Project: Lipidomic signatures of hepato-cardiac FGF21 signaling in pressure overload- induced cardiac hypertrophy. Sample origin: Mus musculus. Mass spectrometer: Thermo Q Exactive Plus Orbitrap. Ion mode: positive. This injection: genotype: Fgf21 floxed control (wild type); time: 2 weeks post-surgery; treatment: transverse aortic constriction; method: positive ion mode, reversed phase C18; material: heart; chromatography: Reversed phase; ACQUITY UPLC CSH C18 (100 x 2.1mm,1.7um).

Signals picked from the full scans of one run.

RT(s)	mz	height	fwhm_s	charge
620	348.325	7.4e4	100	-
620	267.159	7.4e4	69	-
621	552.535	9.1e5	10	1
621	534.524	6.6e5	9	1
621	814.514	1.7e5	7	1
621	985.670	1.2e5	14	-
621	865.644	1.1e5	12	-
621	710.572	1.0e5	9	-
622	798.541	1.2e6	25	-
622	203.223	7.8e4	61	-
623	864.619	8.0e4	10	-
624	195.122	1.7e5	13	-
624	181.122	8.0e4	86	-
624	889.679	7.0e4	5	-
625	799.544	6.7e5	25	-
625	540.535	2.2e5	10	-
625	685.560	1.1e5	8	-
625	639.659	8.8e4	50	-
625	165.091	7.6e4	82	-
626	1087.737	3.6e5	10	1
626	893.674	2.8e5	11	-
626	665.550	2.5e5	12	1
626	772.585	1.5e5	10	1
626	1109.719	8.8e4	8	1
626	416.300	7.4e4	104	-
626	750.618	7.3e4	19	-
628	742.574	2.2e5	32	1
628	907.690	1.4e5	11	-
628	584.561	1.3e5	9	-
628	756.553	9.6e4	41	-
628	1174.842	8.0e4	6	-
628	844.523	8.0e4	10	-
628	957.673	8.0e4	9	1
628	872.652	7.5e4	14	-
630	828.550	7.1e5	11	1
630	790.559	1.1e5	26	-
630	833.587	1.0e5	41	-
630	832.620	7.2e4	12	-
631	778.644	8.0e4	17	-
632	1237.814	1.6e5	11	1
632	868.653	1.2e5	18	1
633	882.669	4.6e5	13	1
634	862.573	9.6e4	11	1
634	184.181	8.9e4	241	-
634	848.651	7.3e4	15	-
635	846.598	6.9e5	14	1
635	804.660	2.9e5	24	-
635	313.273	2.3e5	14	1
635	790.537	1.1e5	29	-
636	686.572	6.9e5	16	1
636	700.588	3.0e5	11	1
636	856.582	1.4e5	27	1
636	641.514	1.1e5	11	1
636	742.635	1.1e5	9	-
636	736.544	7.5e4	78	-
637	768.588	6.9e5	21	1
637	663.496	6.3e5	8	1
637	679.470	2.1e5	8	-
638	805.663	1.3e5	26	-
638	222.112	1.1e5	138	-
639	171.185	6.8e5	82	-
639	793.619	1.0e5	26	-
639	820.523	7.8e4	23	-
639	706.539	1.4e5	12	1
639	240.243	8.4e4	168	-
641	676.528	1.0e6	12	1
641	768.635	1.8e5	15	1
641	371.280	1.5e5	10	-
641	320.206	9.6e4	78	-
641	908.687	8.8e4	33	1
642	741.556	2.9e5	10	1
642	872.614	1.9e5	14	1
642	851.618	1.6e5	24	-
642	195.123	1.5e5	10	-
642	332.206	9.2e4	70	-
642	698.510	8.0e4	9	-
643	660.557	3.7e5	8	1
645	390.248	9.8e4	49	-
645	352.232	8.5e4	46	-
645	473.264	7.6e4	39	-
645	798.602	7.1e4	14	-
646	195.122	1.6e5	7	-
646	764.559	1.4e5	13	1
646	360.237	1.3e5	56	-
646	225.209	1.1e5	20	-
646	448.290	8.9e4	63	-
646	822.539	8.0e4	7	-
647	754.576	8.6e5	13	1
647	462.306	7.7e4	83	-
648	800.558	5.7e5	11	1
648	578.551	3.0e5	10	1
648	781.620	9.5e4	12	-
649	689.512	2.1e5	12	1
649	560.540	1.8e5	9	1
649	726.603	1.5e5	13	1
649	884.613	1.5e5	15	1
649	804.552	9.1e4	15	1
649	705.486	9.0e4	10	-
649	828.590	8.3e4	13	1
649	865.678	8.3e4	9	1
650	186.058	6.4e5	81	1
650	712.588	2.3e5	13	1
650	366.248	9.4e4	49	-
650	742.620	7.2e4	7	-
651	346.222	1.4e5	57	-
651	838.533	1.2e5	14	1
651	460.268	1.2e5	46	-
651	339.289	9.4e4	17	-
653	684.557	1.5e6	12	1
653	865.649	1.2e5	19	-
653	364.232	1.1e5	85	-
653	711.567	7.6e4	11	-
654	418.279	1.0e5	79	-
654	851.488	7.4e4	13	1
655	816.550	1.5e6	13	1
655	881.674	4.3e5	12	-
655	747.638	4.0e5	11	1
655	653.552	3.7e5	19	1
655	804.591	2.4e5	13	1
655	832.526	1.5e5	11	1
655	195.122	1.5e5	8	-
655	212.212	9.7e4	221	-
655	793.540	9.0e4	5	-
655	420.259	7.4e4	49	-
656	895.690	2.3e5	11	-
656	480.308	7.9e4	12	-
656	434.274	7.6e4	43	-
656	206.102	7.1e4	45	-
656	358.367	7.0e4	74	-
657	1496.103	3.7e5	9	1
657	474.284	1.1e5	54	-
657	376.232	1.1e5	50	-
658	224.128	1.4e6	86	-
658	194.117	4.7e5	131	-
658	502.316	1.7e5	58	-
658	404.264	1.3e5	49	-
658	561.524	1.1e5	13	-
658	803.662	9.1e4	13	-
658	852.619	9.0e4	17	-
658	892.653	8.5e4	59	1
658	690.581	7.7e4	34	-
659	732.554	8.7e5	20	1
659	724.525	4.2e5	16	1
659	830.664	1.9e5	10	1
659	844.653	1.8e5	46	-
659	781.595	1.6e5	11	-
659	789.649	1.3e5	12	1
660	858.669	5.6e5	14	1
660	1472.103	2.0e5	9	1
660	629.550	1.8e5	10	1
660	871.690	1.2e5	10	-
660	406.279	1.2e5	53	-
660	362.217	9.8e4	55	-
660	392.264	9.1e4	56	-
660	774.646	8.6e4	7	-
660	330.227	6.9e4	71	-
661	748.565	4.4e5	12	1
661	827.636	2.5e5	27	1
661	857.674	1.7e5	10	-
661	378.248	1.1e5	49	-
661	390.284	9.2e4	53	-
661	334.222	8.9e4	53	-
661	476.321	7.9e4	69	-
661	446.274	7.0e4	25	-
661	820.585	7.9e5	23	1
661	738.586	2.1e5	10	1
661	195.122	1.7e5	14	-
663	388.269	1.2e5	82	-
663	832.620	1.0e5	12	-
664	822.599	6.5e5	13	1
664	1454.093	1.6e5	10	1
665	652.551	6.7e5	9	-
665	848.650	1.1e5	24	1
665	376.269	7.1e4	75	-
666	774.541	1.3e6	11	1
666	853.678	1.9e5	11	1
668	860.614	4.0e5	12	1
668	484.282	1.4e5	12	-
668	840.668	9.0e4	7	-
668	678.544	8.7e4	16	-
669	896.685	5.3e5	12	1
669	611.539	1.8e5	14	1
669	796.523	7.1e4	9	-
670	766.611	3.1e5	37	1
670	860.593	7.4e4	13	-
670	416.373	7.2e4	49	-
671	502.292	1.3e5	12	1
671	556.442	7.2e4	78	-
672	182.190	7.5e4	158	-
673	804.626	6.2e5	22	-
673	888.625	2.0e5	12	1
673	767.577	7.2e4	20	-
673	184.985	7.0e4	176	-
674	888.646	1.5e6	15	1
674	920.684	5.8e5	15	1
674	884.613	3.9e5	22	1
674	793.629	2.9e5	17	-
674	741.628	2.2e5	10	1
674	730.566	1.5e5	17	-
674	748.550	1.4e5	17	1
